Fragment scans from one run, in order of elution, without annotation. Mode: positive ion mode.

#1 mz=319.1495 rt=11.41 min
strong (>30%): 317.124 301.202 109.985 277.069 317.212 234.959 277.244 250.171 141.052 208.112

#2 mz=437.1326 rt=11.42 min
strong (>30%): 434.291 149.020 435.220 184.889 434.789 280.161 232.098 224.065 285.132 175.952

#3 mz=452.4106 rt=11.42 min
strong (>30%): 413.264 449.367 449.316
medium (5-30%): 286.967 370.315 409.247 215.014 381.250 420.755 289.104

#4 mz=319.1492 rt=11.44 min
strong (>30%): 317.124 317.217 252.880 317.087
medium (5-30%): 253.073 224.040 250.150 263.052 319.147 159.078

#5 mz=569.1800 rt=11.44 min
strong (>30%): 226.953 362.927 300.968 567.438 567.630 566.425 567.285 291.189
medium (5-30%): 294.945 343.230

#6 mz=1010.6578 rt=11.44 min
strong (>30%): 494.566 495.570
medium (5-30%): 226.955 496.572 589.383
weak (<5%): 404.280 266.988 433.236 662.306 320.219

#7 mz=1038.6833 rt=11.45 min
strong (>30%): 522.599
medium (5-30%): 523.602 226.953 1035.659 524.597 362.927 969.675 1038.686
weak (<5%): 744.424 326.902

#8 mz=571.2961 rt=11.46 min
strong (>30%): 569.315
medium (5-30%): 291.196 569.421 539.322 265.959 362.931 122.099 430.914 567.429 567.401

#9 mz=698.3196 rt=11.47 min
strong (>30%): 226.952 263.155 695.581 430.912 311.296 193.157 247.185
medium (5-30%): 300.968 362.924 280.195

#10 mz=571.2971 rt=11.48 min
strong (>30%): 569.311
medium (5-30%): 291.195 569.424 215.105 455.345 529.374 568.490 568.423 569.473 567.623

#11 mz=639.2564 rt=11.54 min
strong (>30%): 569.304 122.097 354.338 107.075 569.311 129.989 283.259 637.277 637.453 183.105

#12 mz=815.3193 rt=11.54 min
strong (>30%): 813.557 522.596 535.266 226.946 378.694 538.252 545.445 306.213 539.267 569.361

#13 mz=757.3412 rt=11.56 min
strong (>30%): 543.324 377.229 226.950 471.304 755.455 430.911 487.297 753.488 754.503 337.103

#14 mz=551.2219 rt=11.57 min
strong (>30%): 482.269 549.400 481.262 503.239 251.047 548.594 141.050 209.040 215.093 305.161

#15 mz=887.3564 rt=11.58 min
strong (>30%): 609.270 494.563 591.257 495.568 610.271 592.264 611.283
medium (5-30%): 549.245 608.264 522.596

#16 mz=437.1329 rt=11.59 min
strong (>30%): 105.071 130.159 369.254 435.219 434.291 435.372 372.129 434.408 435.296 184.889

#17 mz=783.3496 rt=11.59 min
strong (>30%): 205.085 513.308 781.528 569.346 522.593 597.402 721.457 639.402 375.142 222.161

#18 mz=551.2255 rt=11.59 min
strong (>30%): 549.391 481.262 549.338 268.306 298.348 465.243 282.313 205.206 133.086 425.241

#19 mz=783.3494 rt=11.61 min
strong (>30%): 781.522 165.097 375.140 497.314 432.209 681.438 205.082 226.951 626.391 781.680

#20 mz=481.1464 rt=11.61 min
strong (>30%): 441.299 413.266
medium (5-30%): 479.248 442.303 201.037 478.311 227.145 242.260 479.414 256.261

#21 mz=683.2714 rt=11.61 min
strong (>30%): 226.954 681.471 214.157 149.134 229.125 219.134 243.125 483.400 359.201 654.754

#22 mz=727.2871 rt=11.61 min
strong (>30%): 725.496 685.430 686.435 725.418 724.495 123.040 301.224 331.139 724.598 440.343

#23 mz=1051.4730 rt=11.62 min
strong (>30%): 226.952 522.598 685.370 347.096 1002.696 294.295 416.332 332.190 762.558 158.966

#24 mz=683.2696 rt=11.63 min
strong (>30%): 150.128 158.965 226.950 359.214 167.071 430.943 681.446 500.326 235.130 310.195

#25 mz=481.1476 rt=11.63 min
strong (>30%): 441.295 442.305 478.314
medium (5-30%): 231.105 127.146 337.286 248.130 125.005 479.263 355.138

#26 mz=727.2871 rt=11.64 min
strong (>30%): 685.436 686.512 255.159 273.154 132.890 658.381 385.161 299.158 592.859 524.860

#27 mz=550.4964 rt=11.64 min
strong (>30%): 548.592 547.583 282.316 548.433 481.257 268.298 298.349 413.263 546.389 547.376

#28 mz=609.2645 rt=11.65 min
strong (>30%): 606.431 607.443 606.611 289.162 606.655 200.961 221.086 401.949 606.564 418.998

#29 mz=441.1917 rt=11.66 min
strong (>30%): 438.113 439.383 438.376 439.130 375.105 439.219 306.236 376.127 314.886 315.069

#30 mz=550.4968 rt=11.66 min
strong (>30%): 481.122 547.430 548.253 268.222 547.217 483.207 297.120 170.970 298.258 548.163

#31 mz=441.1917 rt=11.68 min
strong (>30%): 438.249 437.985 370.945 439.258 438.993
medium (5-30%): 366.447 286.938 385.082 399.024 120.999

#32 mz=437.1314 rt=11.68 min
strong (>30%): 320.683 434.041 370.949 391.661 188.881 435.045 170.039 166.006 434.965 394.172

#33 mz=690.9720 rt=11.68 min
strong (>30%): 430.841 356.863 222.938 687.222 524.987 226.819 686.978 689.009 689.118 354.861

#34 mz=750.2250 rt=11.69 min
strong (>30%): 708.973 709.977 710.971
medium (5-30%): 711.977 746.418 747.424 226.824 746.094 692.942 747.106

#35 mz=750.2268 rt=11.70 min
strong (>30%): 709.178 711.174 710.178
medium (5-30%): 712.180 746.633 748.642 226.887 747.635 693.146
weak (<5%): 748.314

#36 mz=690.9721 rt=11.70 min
strong (>30%): 689.306 372.991 586.300 280.976 687.979 689.210 525.139 371.991 370.999 401.823

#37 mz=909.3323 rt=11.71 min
strong (>30%): 522.445 631.074 494.425 226.888 632.069
medium (5-30%): 523.453 582.047 587.105 537.071 633.091

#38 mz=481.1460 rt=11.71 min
strong (>30%): 205.025 441.172
medium (5-30%): 442.180 227.075 479.117 413.148 435.280 476.957 258.306 104.939

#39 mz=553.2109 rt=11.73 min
strong (>30%): 551.352 550.627
medium (5-30%): 551.628 483.373 551.420 399.162 254.283 508.547 525.248 170.970

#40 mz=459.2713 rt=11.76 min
strong (>30%): 419.328 420.345 226.957 456.305 437.338 393.207 457.312 213.137 243.118 270.134

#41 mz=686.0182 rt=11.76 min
strong (>30%): 683.432 355.071 371.103 684.436 297.083
medium (5-30%): 281.052 299.063 356.072 282.052 266.999

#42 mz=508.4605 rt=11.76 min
strong (>30%): 469.324 441.300 506.475 506.556 437.231 505.537 497.322 284.931 231.253 466.383

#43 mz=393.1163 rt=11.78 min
strong (>30%): 149.022 151.037 390.260 346.791 391.100 312.326 354.995 325.060 183.183 226.951

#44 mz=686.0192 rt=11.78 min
strong (>30%): 683.430 355.068 223.061 371.100 281.050 356.068 684.431
medium (5-30%): 299.061 300.058 225.047

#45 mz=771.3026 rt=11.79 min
strong (>30%): 226.952 498.900 430.906 767.536 768.541 586.456 108.082 706.619 669.433 158.963

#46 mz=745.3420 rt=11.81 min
strong (>30%): 709.379
medium (5-30%): 693.352 710.378 711.379
weak (<5%): 226.951 607.405 489.294 223.067 263.087 130.163

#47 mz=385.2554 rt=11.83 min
strong (>30%): 319.217 173.137 367.333 123.080 97.069 177.108 316.983 185.155 213.165 259.149

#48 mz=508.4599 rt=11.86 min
strong (>30%): 469.325 506.559 421.226 506.477 438.237 437.246 464.075 444.084 301.144 249.241

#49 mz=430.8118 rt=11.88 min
strong (>30%): 226.953 158.965
medium (5-30%): 429.267 227.959 428.249 389.215 307.123 360.226 253.076 137.866

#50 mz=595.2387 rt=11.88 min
strong (>30%): 525.288 226.954 509.262 184.891 120.991 319.219 340.203 520.584 285.298 343.255

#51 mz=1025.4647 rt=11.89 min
strong (>30%): 522.593 226.957 743.456 494.567 1021.708 389.313 979.671 309.223 1023.694 893.541

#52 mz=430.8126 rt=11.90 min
strong (>30%): 226.951
medium (5-30%): 429.170 158.964 362.928 227.956 365.184 428.280 228.956 400.355 428.231

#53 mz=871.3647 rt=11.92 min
strong (>30%): 593.273 533.256 592.266
medium (5-30%): 594.276 534.255 869.557 226.951 595.281
weak (<5%): 867.628 868.550

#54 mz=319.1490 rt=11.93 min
strong (>30%): 317.227 317.122 151.038 160.118 307.157 120.960 314.729 199.128 276.040 317.173

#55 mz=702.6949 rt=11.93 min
strong (>30%): 226.951 430.915 498.896 362.923 566.887 700.393 158.960 699.521 294.932
medium (5-30%): 431.936

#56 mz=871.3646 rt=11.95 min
strong (>30%): 593.276 533.257 592.269
medium (5-30%): 594.277 534.258 867.607 869.717 226.951 362.926 869.575

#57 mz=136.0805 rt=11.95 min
strong (>30%): 121.091 120.082
medium (5-30%): 106.063 107.075 99.908 134.095 91.859 132.084 122.967 103.138

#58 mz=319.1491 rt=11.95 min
strong (>30%): 317.121 170.097 182.984 317.209 160.111
medium (5-30%): 144.079 135.086 253.031 261.141 259.116

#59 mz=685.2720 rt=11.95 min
strong (>30%): 683.434
medium (5-30%): 614.346 380.021 295.283 207.109 427.333 235.100 682.461 226.925 267.128

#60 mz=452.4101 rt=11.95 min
strong (>30%): 413.268 414.272 450.316 414.310 284.337 265.108
medium (5-30%): 265.176 385.178 395.367 449.290

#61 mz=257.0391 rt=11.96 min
strong (>30%): 106.921 255.150 255.120 195.125 244.116 208.977

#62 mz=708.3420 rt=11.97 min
strong (>30%): 495.267 551.328 663.453 664.456
medium (5-30%): 496.270 439.205 552.337 706.635 317.173 608.393

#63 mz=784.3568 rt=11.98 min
strong (>30%): 122.096
medium (5-30%): 123.098 782.614 781.557 107.072 124.102 111.139 124.085 651.873 357.189

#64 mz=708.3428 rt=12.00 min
strong (>30%): 495.263 663.448 551.325 496.266
medium (5-30%): 664.455 607.386 439.201 552.328 608.391 317.172

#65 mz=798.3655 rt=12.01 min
strong (>30%): 136.113
medium (5-30%): 137.116 226.956 696.438 138.106
weak (<5%): 795.516 121.088 277.134 91.053 138.122

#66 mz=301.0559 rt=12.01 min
strong (>30%): 232.975 299.234 207.119 299.163 147.962 299.105 298.365 258.971

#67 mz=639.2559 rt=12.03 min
strong (>30%): 569.310 637.385 197.981 570.323 158.964 363.313 636.417 243.946 287.159 427.203

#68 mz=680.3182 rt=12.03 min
strong (>30%): 663.451 495.266 664.458 551.326 496.269 439.203
medium (5-30%): 665.459 552.327 497.266 608.393

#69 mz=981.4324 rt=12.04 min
strong (>30%): 319.224 685.433
medium (5-30%): 686.436 320.229 315.106 315.227 316.230 687.434 317.084 321.135

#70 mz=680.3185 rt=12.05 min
strong (>30%): 495.265 663.452 664.454 551.327 496.269
medium (5-30%): 439.203 607.390 665.457 552.327 608.397

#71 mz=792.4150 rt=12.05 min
strong (>30%): 130.161 136.113
medium (5-30%): 226.950 727.449 131.160 789.538 685.428 132.107 134.150 494.564

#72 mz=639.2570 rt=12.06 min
strong (>30%): 569.311 283.260 636.425 431.917 637.397 553.326 430.921 200.106 556.339 232.980

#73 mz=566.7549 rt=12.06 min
strong (>30%): 362.928 226.951 294.942 158.964 430.915 564.606
medium (5-30%): 522.557 510.551 363.931 254.292

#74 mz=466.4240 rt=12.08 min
strong (>30%): 463.290 226.952 152.029 265.964 464.414 157.056 199.097 240.262 298.102 463.782

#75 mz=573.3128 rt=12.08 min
strong (>30%): 571.434 570.314 320.228 319.226
medium (5-30%): 268.964 121.065 571.330 217.164 372.166 317.208

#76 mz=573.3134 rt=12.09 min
strong (>30%): 571.436 319.225
medium (5-30%): 570.321 439.151 235.129 320.231 215.113 569.321 570.566 571.516

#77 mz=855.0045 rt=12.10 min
strong (>30%): 189.139 371.103 158.968 355.069 372.106 190.144 226.951 851.574 537.357 818.262

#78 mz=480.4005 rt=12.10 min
strong (>30%): 256.264 441.298 229.238 442.303 107.969 472.311 141.133 477.280 257.271 209.043

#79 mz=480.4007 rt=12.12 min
strong (>30%): 441.296 256.264 229.235 478.327 478.286
medium (5-30%): 230.230 218.109 279.105 325.260 477.939

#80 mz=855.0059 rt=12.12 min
strong (>30%): 466.526 226.949 515.892 189.139 371.098 852.566 355.069 357.067 359.062 362.918

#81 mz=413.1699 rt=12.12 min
strong (>30%): 371.169 330.192 347.045 144.100 225.147 343.125 411.273 355.136 387.734 390.194

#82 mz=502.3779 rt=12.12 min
strong (>30%): 500.517 158.964 226.951 294.948 437.228 265.958 500.284 502.384 418.227 144.102

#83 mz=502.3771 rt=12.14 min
strong (>30%): 437.239 500.517
medium (5-30%): 227.956 184.887 293.260 161.114 496.807 168.081 265.963 373.672

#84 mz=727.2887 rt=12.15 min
strong (>30%): 685.434 686.438
medium (5-30%): 687.438

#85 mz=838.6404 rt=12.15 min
strong (>30%): 226.953 158.964 173.079
medium (5-30%): 634.887 566.893 430.910 291.196 498.900 122.099 775.488

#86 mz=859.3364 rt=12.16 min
strong (>30%): 855.586 523.602 226.954 531.247 466.531 857.585 857.762 723.541 242.928 201.073

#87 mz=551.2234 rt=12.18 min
strong (>30%): 481.266 265.962 282.318 548.443 254.288 464.514 549.357 243.951 548.563 215.094

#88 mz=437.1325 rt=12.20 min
strong (>30%): 434.293 435.293 165.013 194.134 245.065 189.000 321.862 358.265 374.268 420.197

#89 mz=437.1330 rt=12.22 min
strong (>30%): 435.286 371.162 435.213 149.030 434.283 218.919 150.032 232.980 170.123 372.163

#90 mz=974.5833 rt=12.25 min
strong (>30%): 494.567 226.953 838.838 495.564
medium (5-30%): 362.930 566.892 430.908 770.846 265.958 471.329

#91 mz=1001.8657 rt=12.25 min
strong (>30%): 522.597 523.601
medium (5-30%): 521.396 466.527 265.962 226.954 520.556 524.602 997.737 300.991

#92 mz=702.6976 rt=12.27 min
strong (>30%): 430.911 226.953 362.926
medium (5-30%): 498.897 158.962 700.547 566.882 235.126 669.972 700.615

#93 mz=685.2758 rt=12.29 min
strong (>30%): 683.434
medium (5-30%): 683.517 226.956 150.126 122.098 682.629 430.914 185.129
weak (<5%): 681.514 547.075

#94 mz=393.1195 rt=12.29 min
strong (>30%): 226.953 149.026 189.095 155.114 390.262 158.967 391.335 336.167 172.118 347.112

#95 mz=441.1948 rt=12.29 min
strong (>30%): 438.238 372.135 371.165 161.096 333.789 153.858 167.006 216.197 301.052 415.253

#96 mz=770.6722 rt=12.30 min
strong (>30%): 226.954
medium (5-30%): 430.916 158.962 362.930 634.880 704.616 498.897 413.273 548.300 768.557

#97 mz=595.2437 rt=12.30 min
strong (>30%): 226.955 282.311 525.286 492.541 430.907 526.285 283.122 259.110 558.589 538.596

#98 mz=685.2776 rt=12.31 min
strong (>30%): 683.434
medium (5-30%): 683.551 682.617 522.598 226.954 683.509 664.464 343.172 613.341 666.630

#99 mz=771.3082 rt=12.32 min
strong (>30%): 226.951 498.903 430.915
medium (5-30%): 362.925 566.894 158.964 431.917 769.493 150.129 768.539

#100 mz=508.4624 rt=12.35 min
strong (>30%): 438.254 506.522 256.265 466.496 256.300 480.520 441.298 441.271 179.039 505.311

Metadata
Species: Cyanobacteria
Instrument: maXis
Preparation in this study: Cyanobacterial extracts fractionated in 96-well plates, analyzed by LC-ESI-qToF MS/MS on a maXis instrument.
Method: LC-ESI-qToF MS/MS, maXis
Project: Cyanobacteria
Repository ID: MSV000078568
